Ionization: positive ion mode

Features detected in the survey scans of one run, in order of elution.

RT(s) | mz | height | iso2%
427 | 429.319 | 3.8e3 | -
427 | 280.263 | 5.9e3 | -
427 | 273.914 | 4.0e3 | -
427 | 762.587 | 3.0e3 | -
427 | 458.421 | 2.6e3 | -
428 | 341.266 | 6.7e3 | -
428 | 385.293 | 3.9e3 | -
428 | 297.239 | 3.6e3 | -
428 | 217.104 | 5.5e3 | -
428 | 239.966 | 4.3e3 | -
428 | 570.471 | 3.2e3 | -
429 | 412.778 | 3.8e3 | -
429 | 504.345 | 3.3e3 | -
429 | 550.386 | 3.4e3 | -
430 | 225.911 | 7.2e3 | -
430 | 400.272 | 3.6e3 | -
431 | 507.271 | 1.4e4 | -
431 | 530.349 | 4.8e3 | -
431 | 523.248 | 4.2e3 | -
431 | 217.104 | 5.8e3 | -
431 | 371.766 | 5.0e3 | -
431 | 705.586 | 3.5e3 | -
431 | 229.142 | 3.5e3 | -
432 | 526.314 | 4.0e3 | -
433 | 806.567 | 4.7e3 | -
434 | 735.416 | 5.9e3 | -
434 | 252.640 | 5.5e3 | -
434 | 504.277 | 4.0e3 | -
434 | 252.643 | 4.8e3 | -
434 | 751.404 | 2.5e3 | -
435 | 508.375 | 3.9e3 | -
435 | 510.392 | 5.2e3 | -
435 | 733.402 | 2.5e3 | -
435 | 388.392 | 5.2e3 | -
436 | 374.304 | 5.3e3 | -
436 | 485.111 | 1.8e4 | 24
436 | 255.945 | 3.2e3 | -
437 | 229.139 | 3.4e3 | -
437 | 456.405 | 1.3e4 | -
438 | 279.229 | 3.0e3 | -
438 | 444.440 | 4.6e3 | -
438 | 482.417 | 1.4e4 | -
439 | 751.411 | 1.2e4 | -
439 | 229.142 | 3.7e3 | -
439 | 239.966 | 2.5e3 | -
439 | 609.373 | 2.5e3 | -
439 | 61.008 | 2.5e3 | -
440 | 746.571 | 3.6e3 | -
440 | 410.762 | 2.7e3 | -
441 | 217.104 | 5.9e3 | -
441 | 733.398 | 2.8e3 | -
441 | 478.327 | 5.0e3 | -
441 | 311.255 | 3.1e3 | -
442 | 340.394 | 5.9e3 | -
442 | 702.536 | 3.1e3 | -
443 | 384.382 | 1.0e4 | -
443 | 658.509 | 2.7e3 | -
443 | 516.381 | 2.6e3 | -
443 | 665.467 | 5.9e3 | -
444 | 399.769 | 7.3e3 | -
444 | 201.975 | 3.1e3 | -
444 | 166.104 | 2.8e3 | -
444 | 280.098 | 2.5e3 | -
444 | 751.392 | 4.4e3 | -
444 | 746.593 | 2.9e3 | -
445 | 614.487 | 3.6e3 | -
445 | 355.283 | 2.8e3 | -
445 | 709.494 | 3.5e3 | -
445 | 614.479 | 3.0e3 | -
445 | 744.568 | 2.6e3 | -
446 | 733.401 | 4.2e3 | -
446 | 504.344 | 3.7e3 | -
446 | 570.452 | 3.7e3 | -
446 | 880.420 | 3.0e3 | -
447 | 258.130 | 2.6e3 | -
447 | 578.515 | 3.6e3 | -
447 | 133.063 | 3.7e3 | -
447 | 338.339 | 2.9e3 | -
448 | 367.191 | 7.8e3 | -
448 | 229.142 | 4.1e3 | -
448 | 526.428 | 4.0e3 | -
448 | 385.168 | 2.8e3 | -
448 | 329.246 | 1.4e4 | -
448 | 546.484 | 5.1e3 | -
448 | 118.121 | 1.3e4 | -
448 | 437.194 | 3.4e3 | -
449 | 554.477 | 2.8e3 | -
449 | 142.983 | 5.7e3 | -
449 | 482.407 | 3.1e3 | -
449 | 284.910 | 2.8e3 | -
449 | 217.104 | 6.0e3 | -
449 | 754.536 | 5.5e3 | -
450 | 378.298 | 5.0e3 | -
450 | 261.130 | 4.8e3 | -
450 | 744.591 | 3.0e3 | -
450 | 256.263 | 1.4e4 | -
450 | 142.979 | 5.1e3 | -
450 | 198.942 | 9.5e3 | -
450 | 338.345 | 6.9e3 | -
450 | 255.947 | 5.3e3 | -
450 | 310.311 | 4.8e3 | -
450 | 77.039 | 3.3e3 | -
450 | 132.056 | 2.9e3 | -
451 | 437.190 | 3.3e3 | -
451 | 355.284 | 3.1e3 | -
451 | 343.286 | 8.7e3 | -
451 | 867.542 | 3.9e3 | -
451 | 146.979 | 5.2e3 | -
451 | 182.961 | 3.8e3 | -
451 | 628.536 | 3.0e3 | -
451 | 741.532 | 2.6e3 | -
452 | 309.241 | 2.9e3 | -
453 | 237.219 | 7.5e3 | -
453 | 352.178 | 4.4e3 | -
453 | 311.151 | 4.3e3 | -
453 | 718.572 | 3.0e3 | -
453 | 219.210 | 2.6e3 | -
453 | 735.671 | 1.5e4 | -
453 | 755.494 | 4.5e3 | -
454 | 368.199 | 1.1e4 | -
454 | 455.179 | 8.1e3 | -
454 | 627.532 | 6.8e3 | -
454 | 721.185 | 6.1e3 | -
454 | 377.184 | 6.0e3 | -
454 | 159.076 | 4.4e3 | -
454 | 753.359 | 4.2e3 | 45
454 | 804.398 | 3.8e3 | -
454 | 338.339 | 3.0e3 | -
454 | 703.449 | 2.6e3 | -
454 | 796.542 | 9.0e3 | -
454 | 360.208 | 2.6e3 | -
454 | 325.138 | 2.6e3 | -
455 | 712.452 | 8.9e3 | -
455 | 717.892 | 7.7e3 | -
455 | 713.446 | 5.4e3 | -
455 | 794.530 | 3.7e3 | -
455 | 203.106 | 3.0e3 | -
455 | 287.236 | 1.8e4 | -
455 | 349.211 | 1.0e4 | -
455 | 269.227 | 6.8e3 | -
455 | 327.215 | 5.8e3 | 18
455 | 221.117 | 5.2e3 | -
455 | 411.178 | 4.7e3 | -
455 | 277.181 | 3.5e3 | -
455 | 367.189 | 2.9e3 | -
455 | 235.169 | 2.5e3 | -
456 | 484.438 | 2.5e3 | -
456 | 271.279 | 4.7e3 | -
457 | 738.467 | 7.1e3 | -
457 | 510.453 | 3.3e3 | -
457 | 731.365 | 1.5e4 | -
457 | 338.345 | 3.3e3 | -
457 | 425.287 | 1.2e4 | -
457 | 343.286 | 9.5e3 | -
457 | 744.578 | 3.8e3 | -
458 | 229.142 | 4.5e3 | -
458 | 633.521 | 3.0e3 | -
459 | 331.262 | 8.1e3 | -
459 | 217.107 | 5.9e3 | -
459 | 603.534 | 5.8e3 | -
459 | 111.091 | 2.9e3 | -
460 | 361.234 | 1.2e4 | -
460 | 437.195 | 3.6e3 | -
460 | 229.139 | 4.5e3 | -
460 | 605.550 | 6.2e3 | -
460 | 284.910 | 3.3e3 | -
461 | 427.305 | 4.7e3 | -
461 | 706.534 | 3.0e3 | -
461 | 578.517 | 2.8e3 | -
461 | 376.319 | 2.6e3 | -
461 | 678.506 | 6.2e3 | -
461 | 796.620 | 3.3e3 | -
461 | 387.181 | 3.1e3 | -
462 | 413.269 | 6.9e3 | -
462 | 319.194 | 5.4e3 | -
462 | 794.597 | 3.1e3 | -
462 | 281.247 | 2.7e3 | -
462 | 719.577 | 2.5e3 | -
462 | 245.227 | 5.6e3 | -
462 | 445.337 | 3.7e3 | -
462 | 744.594 | 4.0e3 | -
462 | 700.488 | 3.7e3 | -
462 | 460.271 | 2.8e3 | -
463 | 546.486 | 6.0e3 | -
463 | 577.520 | 4.1e3 | -
463 | 383.278 | 3.6e3 | -
463 | 722.509 | 3.2e3 | -
464 | 716.554 | 3.1e3 | -
464 | 427.357 | 9.9e3 | -
464 | 716.546 | 3.4e3 | -
464 | 258.130 | 2.6e3 | -
464 | 313.273 | 9.1e3 | -
465 | 471.332 | 3.3e3 | -
465 | 672.525 | 4.2e3 | -
466 | 744.593 | 4.3e3 | -
466 | 836.662 | 2.5e3 | -
467 | 445.332 | 3.4e3 | -
467 | 628.503 | 4.8e3 | -
467 | 284.910 | 2.9e3 | -
467 | 384.309 | 2.8e3 | -
468 | 210.127 | 2.7e3 | -
468 | 584.473 | 6.7e3 | -
468 | 559.131 | 2.6e3 | -
469 | 229.142 | 5.2e3 | -
469 | 824.557 | 3.1e3 | -
469 | 606.554 | 2.6e3 | -
469 | 628.535 | 2.6e3 | -
469 | 578.416 | 2.6e3 | -
470 | 540.445 | 7.8e3 | -
470 | 339.288 | 6.3e3 | -
470 | 893.558 | 3.8e3 | -
470 | 723.499 | 2.9e3 | -
470 | 357.298 | 2.9e3 | -
470 | 165.989 | 7.9e3 | -
471 | 99.512 | 1.0e4 | -
471 | 100.957 | 5.2e3 | -
471 | 501.376 | 3.7e3 | -
471 | 337.104 | 3.1e3 | -
471 | 69.994 | 2.8e3 | -
471 | 731.540 | 1.2e4 | -
471 | 753.524 | 1.2e4 | -
471 | 496.421 | 6.2e3 | -
471 | 91.505 | 1.1e4 | -
471 | 163.097 | 2.5e3 | -
472 | 167.986 | 3.3e3 | -
472 | 457.349 | 5.6e3 | -
472 | 513.502 | 5.1e3 | -
472 | 452.394 | 3.2e3 | -
473 | 559.130 | 9.2e3 | 28
473 | 371.099 | 3.1e3 | -
473 | 391.340 | 2.6e3 | -
473 | 98.961 | 1.4e4 | -
473 | 100.510 | 4.3e3 | -
473 | 824.552 | 3.5e3 | -
473 | 560.417 | 3.1e3 | -
473 | 284.910 | 2.7e3 | -
474 | 666.476 | 4.6e3 | -
474 | 822.529 | 2.6e3 | -
474 | 867.542 | 1.2e4 | -
474 | 889.527 | 6.0e3 | -
474 | 142.988 | 5.3e3 | -
474 | 329.269 | 3.9e3 | -
474 | 145.954 | 3.4e3 | -
474 | 821.525 | 2.7e3 | -
475 | 741.532 | 6.4e3 | -
475 | 217.107 | 6.0e3 | -
475 | 796.623 | 3.7e3 | -
475 | 844.527 | 2.8e3 | -
475 | 184.986 | 1.5e4 | -
475 | 472.363 | 5.6e3 | -
475 | 236.070 | 3.6e3 | -
475 | 714.499 | 2.6e3 | -
476 | 140.996 | 1.2e4 | -
476 | 820.520 | 6.6e3 | -
476 | 851.561 | 2.5e3 | -
476 | 713.501 | 4.4e3 | -
476 | 638.451 | 3.2e3 | -
477 | 653.319 | 8.4e3 | -
477 | 766.568 | 5.8e3 | -
477 | 863.509 | 4.0e3 | -
477 | 445.336 | 3.7e3 | -
477 | 143.959 | 8.5e3 | -
477 | 706.533 | 2.7e3 | -
478 | 428.335 | 6.5e3 | -
478 | 236.073 | 3.7e3 | -
478 | 769.564 | 2.9e3 | -
478 | 744.593 | 4.1e3 | -
479 | 186.981 | 5.9e3 | -
479 | 220.026 | 2.9e3 | -
480 | 561.416 | 3.1e3 | -
480 | 770.610 | 2.6e3 | -
480 | 284.298 | 1.4e4 | -
480 | 280.097 | 5.5e3 | -
480 | 389.201 | 5.5e3 | -
480 | 256.264 | 4.6e3 | -
481 | 798.538 | 1.3e4 | -
481 | 665.467 | 7.0e3 | -
481 | 835.664 | 6.8e3 | -
481 | 742.534 | 3.8e3 | -
481 | 445.339 | 3.2e3 | -
481 | 814.687 | 3.2e3 | -
481 | 913.526 | 2.9e3 | -
481 | 735.587 | 2.6e3 | -
481 | 844.524 | 2.8e3 | -
482 | 516.389 | 4.0e3 | -
482 | 550.423 | 3.5e3 | -
482 | 422.302 | 4.7e3 | -
482 | 745.594 | 2.6e3 | -
482 | 813.683 | 7.0e3 | -
483 | 705.583 | 1.3e4 | -
483 | 796.623 | 4.5e3 | -
483 | 882.491 | 3.1e3 | -
483 | 166.106 | 3.9e3 | -
483 | 217.104 | 5.7e3 | -
484 | 111.020 | 4.6e3 | -
484 | 236.070 | 3.6e3 | -
484 | 184.072 | 1.5e4 | -
485 | 774.542 | 5.4e3 | -
485 | 728.521 | 2.9e3 | -
485 | 727.564 | 1.0e4 | -
485 | 854.563 | 1.0e4 | -
485 | 466.533 | 5.3e3 | -
485 | 744.575 | 5.0e3 | -
485 | 851.561 | 3.5e3 | -
485 | 816.585 | 3.3e3 | -
486 | 782.851 | 1.3e4 | -
486 | 395.219 | 1.2e4 | 40
486 | 768.569 | 1.1e4 | -
486 | 796.518 | 6.1e3 | -
486 | 236.073 | 3.9e3 | -
486 | 739.515 | 2.7e3 | -
486 | 718.572 | 4.9e3 | -
486 | 197.173 | 1.8e4 | -
486 | 540.533 | 1.4e4 | 7
486 | 770.505 | 1.1e4 | -
486 | 747.597 | 3.2e3 | -
486 | 876.573 | 2.6e3 | -
486 | 850.555 | 9.4e3 | -
487 | 760.868 | 5.9e3 | -
487 | 846.529 | 3.9e3 | -
487 | 769.581 | 3.5e3 | -
487 | 746.595 | 8.0e3 | -
487 | 763.605 | 2.5e3 | -
488 | 796.623 | 5.0e3 | -
488 | 836.613 | 3.9e3 | -
488 | 229.142 | 5.4e3 | -
488 | 445.336 | 3.5e3 | -
488 | 218.151 | 2.8e3 | -
488 | 642.516 | 2.7e3 | -
488 | 771.501 | 4.4e3 | -
489 | 625.390 | 1.2e4 | -
489 | 790.564 | 8.7e3 | -
489 | 755.538 | 7.8e3 | -
489 | 669.415 | 6.9e3 | -
489 | 713.446 | 3.2e3 | -
489 | 814.568 | 3.1e3 | -
489 | 581.365 | 1.7e4 | 5
489 | 792.580 | 6.3e3 | -
489 | 380.207 | 6.3e3 | 36
489 | 836.604 | 3.5e3 | -
489 | 301.075 | 4.6e3 | -
489 | 265.253 | 4.0e3 | -
489 | 339.182 | 3.3e3 | -
489 | 627.532 | 3.0e3 | -
490 | 794.596 | 4.5e3 | -
490 | 598.491 | 3.4e3 | -
491 | 194.153 | 1.3e4 | -
491 | 445.338 | 3.7e3 | -
491 | 554.466 | 3.7e3 | 22
491 | 882.498 | 2.5e3 | -
491 | 354.285 | 6.1e3 | -
491 | 836.614 | 3.7e3 | -
491 | 510.438 | 3.0e3 | -
492 | 718.557 | 5.9e3 | -
492 | 681.577 | 3.9e3 | -
492 | 400.304 | 3.6e3 | -
492 | 445.331 | 3.5e3 | -
492 | 450.291 | 5.5e3 | -
493 | 834.597 | 1.3e4 | -
493 | 383.203 | 6.2e3 | -
493 | 856.580 | 5.2e3 | -
493 | 651.565 | 4.5e3 | -
493 | 851.554 | 2.5e3 | -
494 | 496.375 | 6.6e3 | -
494 | 199.035 | 5.0e3 | -
494 | 706.590 | 3.6e3 | -
494 | 560.417 | 2.7e3 | -
495 | 428.339 | 5.8e3 | -
495 | 719.629 | 1.1e4 | 12
495 | 217.107 | 5.6e3 | -
495 | 720.630 | 4.9e3 | -
496 | 740.528 | 6.4e3 | -
496 | 835.599 | 4.5e3 | -
496 | 548.377 | 1.1e4 | -
496 | 766.545 | 1.0e4 | -
496 | 357.137 | 5.9e3 | -
496 | 162.102 | 2.6e3 | -
497 | 798.547 | 5.8e3 | -
497 | 236.073 | 3.8e3 | -
497 | 494.566 | 1.5e4 | 6
497 | 770.572 | 5.3e3 | -
497 | 431.313 | 4.5e3 | -
497 | 731.531 | 2.9e3 | -
498 | 336.325 | 1.1e4 | -
498 | 463.378 | 2.6e3 | -
498 | 718.542 | 9.0e3 | -
498 | 217.104 | 5.9e3 | -
499 | 236.070 | 3.9e3 | -
501 | 247.167 | 4.4e3 | -
501 | 692.522 | 2.9e3 | -
501 | 724.521 | 5.0e3 | -
501 | 610.578 | 4.7e3 | -
501 | 767.547 | 4.1e3 | -
502 | 812.606 | 3.4e3 | -
502 | 706.590 | 3.3e3 | -
502 | 406.269 | 4.3e3 | -
502 | 768.581 | 4.0e3 | -
502 | 744.557 | 1.5e4 | -
502 | 312.090 | 3.6e3 | -
502 | 872.537 | 3.1e3 | -
